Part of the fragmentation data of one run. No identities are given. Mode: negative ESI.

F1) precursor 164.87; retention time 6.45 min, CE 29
59.94 / 14, 60.81 / 10, 70.99 / 4,
73.62 / 24, 74.72 / 16, 75.69 / 11,
84.88 / 5, 86.86 / 7, 91.04 / 5,
91.81 / 6, 92.98 / 21, 99.82 / 7,
100.79 / 29, 101.89 / 66, 102.81 / 12,
114.45 / 9, 119.08 / 11, 119.83 / 16,
120.82 / 52, 131.90 / 16, 132.99 / 44,
133.94 / 10, 135.42 / 11, 136.24 / 21,
136.97 / 100, 146.89 / 32, 148.88 / 48,
164.86 / 33

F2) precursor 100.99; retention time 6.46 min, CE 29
72.87 / 1, 100.73 / 100

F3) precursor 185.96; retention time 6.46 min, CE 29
87.84 / 4, 88.94 / 6, 89.90 / 7,
90.78 / 22, 91.83 / 26, 92.79 / 17,
114.80 / 7, 115.65 / 18, 116.91 / 13,
121.90 / 15, 123.06 / 13, 123.84 / 36,
124.88 / 32, 134.56 / 13, 135.77 / 7,
140.91 / 30, 141.84 / 5, 146.00 / 13,
146.89 / 38, 147.98 / 38, 148.87 / 11,
153.92 / 9, 154.77 / 9, 165.12 / 9,
165.98 / 45, 166.93 / 100, 168.04 / 41,
186.09 / 10

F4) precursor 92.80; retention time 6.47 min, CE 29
60.91 / 1, 64.02 / 1, 72.02 / 1,
72.98 / 1, 92.78 / 100

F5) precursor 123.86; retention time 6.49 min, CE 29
59.81 / 3, 61.76 / 100, 79.69 / 77,
90.77 / 2, 91.80 / 8, 92.81 / 3,
103.82 / 7, 104.89 / 16, 105.93 / 3,
123.80 / 28

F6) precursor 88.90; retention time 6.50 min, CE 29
87.92 / 15, 88.84 / 100

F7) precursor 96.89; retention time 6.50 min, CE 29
52.73 / 2, 96.79 / 100

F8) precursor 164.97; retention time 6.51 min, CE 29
58.70 / 6, 73.79 / 27, 74.90 / 12,
75.88 / 7, 83.81 / 7, 86.81 / 14,
89.86 / 7, 92.86 / 25, 100.05 / 7,
100.86 / 30, 101.84 / 62, 102.89 / 17,
104.95 / 7, 114.83 / 9, 117.87 / 13,
118.91 / 8, 119.87 / 7, 120.79 / 47,
131.89 / 12, 132.88 / 46, 134.03 / 20,
135.79 / 29, 137.02 / 100, 146.11 / 8,
146.80 / 27, 148.81 / 73, 149.85 / 16,
164.92 / 32

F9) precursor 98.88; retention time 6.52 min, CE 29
54.68 / 3, 98.76 / 100

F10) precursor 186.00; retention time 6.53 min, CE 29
89.99 / 7, 90.77 / 12, 91.82 / 13,
92.83 / 22, 110.62 / 4, 115.79 / 13,
116.95 / 10, 120.79 / 5, 121.87 / 12,
123.08 / 19, 123.92 / 23, 124.90 / 39,
133.83 / 6, 140.05 / 4, 140.89 / 29,
141.93 / 9, 142.93 / 10, 145.85 / 19,
146.87 / 26, 147.97 / 39, 148.91 / 10,
153.82 / 6, 154.92 / 11, 165.82 / 46,
166.91 / 100, 168.08 / 43, 168.96 / 5,
185.99 / 4

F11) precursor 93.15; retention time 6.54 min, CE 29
92.75 / 100

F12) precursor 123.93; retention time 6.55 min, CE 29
61.73 / 100, 79.13 / 24, 79.82 / 48,
91.67 / 5, 103.85 / 7, 104.93 / 17,
105.75 / 4, 123.80 / 22

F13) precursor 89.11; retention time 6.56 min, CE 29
74.99 / 1, 88.80 / 100

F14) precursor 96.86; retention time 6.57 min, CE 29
52.76 / 3, 96.84 / 100

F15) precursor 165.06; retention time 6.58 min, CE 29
60.81 / 13, 73.93 / 20, 74.97 / 17,
75.89 / 9, 83.81 / 7, 86.75 / 19,
91.95 / 10, 92.88 / 24, 99.84 / 10,
100.76 / 32, 101.79 / 100, 102.84 / 15,
114.94 / 9, 118.88 / 8, 120.17 / 17,
120.92 / 36, 121.85 / 9, 131.83 / 17,
132.78 / 41, 133.98 / 29, 136.05 / 32,
136.99 / 74, 146.25 / 9, 146.87 / 32,
147.82 / 8, 148.87 / 77, 149.84 / 10,
164.95 / 36

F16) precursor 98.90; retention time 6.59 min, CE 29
54.77 / 5, 70.97 / 1, 98.75 / 100

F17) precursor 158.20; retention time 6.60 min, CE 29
96.86 / 1, 111.90 / 1, 112.93 / 2,
113.93 / 1, 114.86 / 1, 128.79 / 1,
139.00 / 2, 158.14 / 100

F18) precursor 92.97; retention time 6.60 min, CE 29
58.97 / 1, 92.83 / 100

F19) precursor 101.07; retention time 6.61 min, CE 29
54.96 / 1, 74.89 / 1, 81.73 / 1,
100.77 / 100

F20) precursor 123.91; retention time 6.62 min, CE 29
61.76 / 100, 79.64 / 81, 91.85 / 5,
92.74 / 3, 103.75 / 5, 104.88 / 8,
105.93 / 3, 123.81 / 20

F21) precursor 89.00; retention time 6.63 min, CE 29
88.08 / 15, 88.83 / 100

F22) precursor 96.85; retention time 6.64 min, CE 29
52.68 / 2, 96.72 / 100

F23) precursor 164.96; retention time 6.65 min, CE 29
60.91 / 14, 73.77 / 22, 74.82 / 19,
75.84 / 12, 84.12 / 6, 86.62 / 16,
91.85 / 13, 92.74 / 18, 100.13 / 7,
101.11 / 40, 101.83 / 64, 102.86 / 20,
103.85 / 7, 117.88 / 17, 120.00 / 20,
120.96 / 57, 131.76 / 13, 132.85 / 37,
133.93 / 14, 134.76 / 9, 135.98 / 46,
136.91 / 100, 137.82 / 8, 145.89 / 12,
146.92 / 34, 148.83 / 64, 149.84 / 8,
164.91 / 47

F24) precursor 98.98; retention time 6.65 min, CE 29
54.69 / 4, 98.77 / 100

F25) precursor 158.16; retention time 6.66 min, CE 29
111.84 / 1, 112.89 / 2, 113.99 / 1,
114.91 / 1, 138.87 / 1, 158.04 / 100

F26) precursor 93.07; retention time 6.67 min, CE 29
60.89 / 1, 73.64 / 2, 92.72 / 100

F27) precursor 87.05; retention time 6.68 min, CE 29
85.89 / 9, 86.89 / 100

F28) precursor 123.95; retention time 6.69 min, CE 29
61.70 / 100, 79.04 / 15, 79.65 / 72,
91.88 / 3, 92.93 / 2, 103.82 / 4,
104.90 / 10, 123.86 / 25

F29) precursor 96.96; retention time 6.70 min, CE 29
52.64 / 3, 96.67 / 100

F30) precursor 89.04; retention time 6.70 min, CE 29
87.73 / 8, 88.68 / 100

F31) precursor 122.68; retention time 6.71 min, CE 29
59.62 / 8, 77.87 / 7, 78.97 / 1,
79.90 / 2, 88.98 / 1, 93.78 / 5,
103.81 / 11, 104.67 / 10, 122.84 / 100

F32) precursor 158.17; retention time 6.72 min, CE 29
96.99 / 1, 110.87 / 1, 112.86 / 2,
138.95 / 1, 158.01 / 100

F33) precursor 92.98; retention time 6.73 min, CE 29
60.72 / 1, 71.91 / 1, 72.97 / 1,
73.88 / 1, 92.75 / 100

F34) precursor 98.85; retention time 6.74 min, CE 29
54.55 / 4, 98.75 / 100

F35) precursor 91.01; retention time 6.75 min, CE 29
88.93 / 1, 90.78 / 100

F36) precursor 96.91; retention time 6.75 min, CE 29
52.81 / 3, 96.76 / 100

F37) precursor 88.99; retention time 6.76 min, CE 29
75.95 / 1, 88.68 / 100

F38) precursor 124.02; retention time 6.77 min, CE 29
61.75 / 100, 79.20 / 25, 79.83 / 69,
91.78 / 2, 103.79 / 4, 104.98 / 10,
105.98 / 2, 123.85 / 24

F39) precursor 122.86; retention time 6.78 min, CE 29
59.72 / 9, 60.92 / 1, 75.96 / 1,
77.72 / 4, 79.97 / 1, 91.94 / 1,
92.88 / 2, 93.93 / 1, 101.93 / 1,
103.95 / 10, 104.75 / 11, 122.81 / 100

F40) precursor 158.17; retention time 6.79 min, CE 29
96.87 / 1, 112.92 / 1, 138.85 / 1,
158.14 / 100

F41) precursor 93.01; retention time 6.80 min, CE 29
60.53 / 1, 92.75 / 100

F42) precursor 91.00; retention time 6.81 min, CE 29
88.85 / 1, 90.70 / 100

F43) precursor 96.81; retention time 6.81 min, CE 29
52.70 / 4, 96.63 / 100

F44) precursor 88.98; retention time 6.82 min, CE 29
88.04 / 11, 88.74 / 100

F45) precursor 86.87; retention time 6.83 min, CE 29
85.76 / 9, 86.73 / 100

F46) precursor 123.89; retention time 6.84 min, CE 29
61.75 / 100, 78.43 / 3, 79.53 / 79,
103.84 / 4, 104.85 / 8, 105.87 / 2,
123.86 / 23

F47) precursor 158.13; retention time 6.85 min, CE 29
112.86 / 2, 139.06 / 1, 139.83 / 1,
158.06 / 100

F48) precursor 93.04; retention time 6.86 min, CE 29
72.89 / 1, 73.81 / 1, 92.83 / 100

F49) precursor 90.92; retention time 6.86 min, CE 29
59.94 / 1, 90.72 / 100

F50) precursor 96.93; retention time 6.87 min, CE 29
52.69 / 3, 96.68 / 100

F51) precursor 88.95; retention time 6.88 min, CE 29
61.00 / 1, 70.88 / 1, 74.96 / 1,
88.80 / 100

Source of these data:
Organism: Nicotiana tabacum
Sample: method: LC-MS negative ion mode, Thermo LTQ; material: leaf; strain: White Burley
Project: M-CMV infected Nicotiana tabacum
Repository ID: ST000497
